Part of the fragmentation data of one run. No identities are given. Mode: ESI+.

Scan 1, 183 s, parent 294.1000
132.078 (178)
133.073 (89)
160.080 (1000)
161.045 (661)
247.249 (67)
248.144 (105)

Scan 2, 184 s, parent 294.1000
132.044 (173)
133.091 (113)
160.049 (1000)
161.049 (809)
247.144 (61)
248.079 (103)

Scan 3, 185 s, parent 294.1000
132.094 (191)
133.063 (96)
160.077 (1000)
161.059 (789)
247.128 (62)
248.123 (120)

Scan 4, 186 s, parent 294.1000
132.089 (170)
133.103 (98)
160.089 (1000)
161.076 (770)
247.155 (62)
248.214 (101)

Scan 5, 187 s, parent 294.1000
132.085 (193)
133.067 (89)
160.049 (1000)
161.064 (654)
247.164 (74)
248.159 (94)

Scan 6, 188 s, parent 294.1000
132.112 (195)
133.112 (78)
160.083 (1000)
161.057 (629)
247.125 (68)
248.168 (98)

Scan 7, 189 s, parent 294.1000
132.061 (180)
133.080 (66)
160.086 (1000)
161.023 (523)
247.124 (57)
248.111 (72)

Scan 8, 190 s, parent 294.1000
132.083 (192)
133.101 (90)
160.069 (1000)
161.077 (672)
247.182 (73)
248.180 (108)

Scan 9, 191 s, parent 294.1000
132.082 (178)
133.085 (80)
160.043 (1000)
161.045 (583)
247.101 (67)
248.109 (94)

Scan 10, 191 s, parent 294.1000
132.094 (171)
133.090 (64)
160.044 (1000)
161.050 (494)
247.086 (69)
248.116 (76)

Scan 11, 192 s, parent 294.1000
132.073 (192)
133.100 (98)
160.078 (1000)
161.054 (754)
247.110 (70)
248.125 (110)

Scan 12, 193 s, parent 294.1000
132.073 (177)
133.073 (99)
160.060 (1000)
161.060 (771)
247.136 (53)
248.113 (105)

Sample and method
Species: Homo sapiens
Acquired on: LTQ Orbitrap Velos (Thermo Scientific)
Material: maternal plasma
Dataset: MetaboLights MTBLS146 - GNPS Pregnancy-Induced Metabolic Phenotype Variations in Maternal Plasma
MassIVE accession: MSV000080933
